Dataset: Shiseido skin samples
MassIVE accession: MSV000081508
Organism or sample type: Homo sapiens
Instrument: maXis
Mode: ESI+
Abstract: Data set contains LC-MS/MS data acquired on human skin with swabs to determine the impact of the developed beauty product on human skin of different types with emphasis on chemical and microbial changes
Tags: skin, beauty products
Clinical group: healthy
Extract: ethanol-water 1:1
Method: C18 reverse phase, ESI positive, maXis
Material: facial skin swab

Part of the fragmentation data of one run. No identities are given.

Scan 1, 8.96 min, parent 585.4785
Ion m/z, Intensity
82.945, 14
123.113, 17
171.021, 13
252.136, 10
284.906, 14
300.882, 12
341.342, 13
358.269, 10
401.867, 13
411.364, 8
416.775, 10
420.823, 8
472.921, 9
478.823, 9
506.831, 7
513.418, 29
514.405, 15
520.780, 9
540.772, 11
549.805, 8
555.384, 13
555.427, 31
556.430, 19
565.016, 13
567.782, 8
570.455, 11
583.453, 38
585.473, 100

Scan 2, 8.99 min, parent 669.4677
Ion m/z, Intensity
102.098, 3
117.091, 4
118.094, 4
133.089, 3
187.151, 5
291.216, 3
297.290, 4
301.215, 4
302.241, 3
344.810, 3
371.235, 3
372.249, 3
425.277, 4
447.294, 4
468.836, 3
501.307, 4
586.686, 4
593.383, 7
597.921, 3
620.672, 3
621.430, 4
633.429, 3
655.920, 4
658.969, 3
666.460, 6
666.991, 4
669.463, 100

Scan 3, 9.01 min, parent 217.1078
Ion m/z, Intensity
80.950, 14
82.944, 33
191.094, 13
200.925, 10
217.106, 100

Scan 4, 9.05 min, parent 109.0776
Ion m/z, Intensity
109.036, 22
109.074, 100
109.512, 11

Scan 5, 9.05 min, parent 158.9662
Ion m/z, Intensity
90.978, 100

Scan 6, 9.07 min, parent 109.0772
Ion m/z, Intensity
109.077, 100
109.437, 3

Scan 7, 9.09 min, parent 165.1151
Ion m/z, Intensity
124.088, 47
125.092, 25
148.092, 24
149.083, 25
165.111, 100

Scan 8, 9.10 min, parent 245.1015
Ion m/z, Intensity
124.084, 100
195.077, 79
230.048, 19

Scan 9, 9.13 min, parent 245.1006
Ion m/z, Intensity
176.933, 25
226.990, 20
245.100, 100

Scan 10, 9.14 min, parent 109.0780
Ion m/z, Intensity
108.086, 24
109.077, 100

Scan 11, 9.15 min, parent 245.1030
Ion m/z, Intensity
144.105, 24
178.055, 60
190.962, 79
221.003, 100
229.107, 96

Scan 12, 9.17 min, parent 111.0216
Ion m/z, Intensity
106.012, 100

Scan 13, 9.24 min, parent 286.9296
Ion m/z, Intensity
120.995, 20
163.087, 33
184.894, 19
218.904, 26
240.919, 100
242.130, 21
243.177, 11
251.910, 25
253.900, 17
285.240, 25

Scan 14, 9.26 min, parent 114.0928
Ion m/z, Intensity
113.072, 24
113.110, 20
114.092, 100

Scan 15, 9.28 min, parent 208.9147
Ion m/z, Intensity
98.143, 100
168.071, 41

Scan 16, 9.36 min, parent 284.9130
Ion m/z, Intensity
80.947, 20
140.066, 23
158.960, 26
216.928, 25
217.079, 22
222.902, 14
240.276, 37
240.924, 100
245.118, 26
283.216, 20
283.280, 51

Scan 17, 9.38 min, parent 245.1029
Ion m/z, Intensity
124.083, 12
158.964, 19
202.136, 19
225.894, 8
245.103, 100

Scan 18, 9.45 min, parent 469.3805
Ion m/z, Intensity
132.988, 13
133.103, 11
158.963, 11
162.907, 5
182.915, 8
261.983, 13
270.873, 10
284.810, 9
287.162, 10
288.178, 14
300.996, 12
302.001, 9
331.160, 15
343.138, 9
354.652, 4
420.799, 7
421.924, 9
424.793, 7
469.380, 100

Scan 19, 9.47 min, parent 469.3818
Ion m/z, Intensity
80.949, 42
132.995, 89
218.923, 60
244.851, 52
284.815, 56
287.175, 48
299.075, 76
301.017, 78
301.883, 39
345.822, 34
360.862, 76
422.807, 100
422.965, 11
425.979, 59

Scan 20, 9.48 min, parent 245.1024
Ion m/z, Intensity
107.968, 9
123.091, 20
133.000, 7
158.965, 20
159.115, 4
176.114, 16
243.128, 11
245.099, 100

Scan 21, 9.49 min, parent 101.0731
Ion m/z, Intensity
100.793, 3
101.071, 100
101.095, 21
101.109, 13

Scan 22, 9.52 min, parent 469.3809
Ion m/z, Intensity
104.970, 9
218.938, 7
224.912, 13
274.927, 14
283.180, 13
322.856, 9
342.103, 3
420.781, 6
422.911, 7
425.824, 14
451.985, 7
469.378, 100

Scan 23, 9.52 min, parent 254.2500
Ion m/z, Intensity
107.975, 7
212.238, 21
213.108, 18
239.146, 54
254.249, 100

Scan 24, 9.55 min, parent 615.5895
Ion m/z, Intensity
91.970, 17
184.890, 15
226.958, 20
237.110, 13
242.921, 19
244.179, 28
280.918, 17
360.760, 9
366.793, 19
383.825, 15
384.843, 13
409.229, 10
416.865, 8
418.888, 8
439.834, 17
499.806, 19
504.739, 15
540.786, 15
542.733, 12
553.710, 9
560.527, 12
568.800, 10
570.844, 24
604.059, 16
612.934, 14
613.464, 12
613.521, 20
615.584, 100

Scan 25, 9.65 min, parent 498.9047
Ion m/z, Intensity
158.963, 19
201.861, 2
222.873, 9
226.950, 100
226.979, 12
264.804, 4
302.882, 13
306.168, 13
322.871, 12
341.869, 17
362.929, 34
369.994, 18
390.854, 26
390.913, 18
429.197, 16
431.341, 16
436.848, 9
454.945, 5
455.366, 4
456.039, 4
478.790, 14
497.275, 12

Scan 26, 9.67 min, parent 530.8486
Ion m/z, Intensity
90.977, 100
222.910, 45
226.947, 88
262.868, 61
294.936, 49
305.136, 43
306.375, 26
312.802, 22
323.976, 47
360.843, 25
393.892, 36
399.787, 39
411.113, 15
414.144, 24
419.937, 38
441.878, 36
463.920, 61
466.792, 32
481.002, 56
482.812, 45
485.742, 28
527.451, 26

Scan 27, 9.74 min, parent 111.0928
Ion m/z, Intensity
110.073, 82
111.067, 38
111.092, 100

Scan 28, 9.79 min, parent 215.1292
Ion m/z, Intensity
80.947, 42
90.975, 100
103.014, 76
199.180, 38

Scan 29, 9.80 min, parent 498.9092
Ion m/z, Intensity
158.964, 56
226.946, 100
294.945, 19
314.942, 7
322.866, 48
333.003, 19
429.165, 26
430.956, 22
433.158, 21
457.000, 16
460.554, 4
497.240, 15
497.357, 8

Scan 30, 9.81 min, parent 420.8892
Ion m/z, Intensity
184.889, 18
222.908, 20
226.953, 20
240.915, 100
249.108, 10
262.896, 12
283.079, 7
300.883, 17
308.905, 41
312.874, 14
317.947, 5
330.882, 20
352.895, 11
359.890, 23
363.839, 10
376.891, 27
419.273, 22
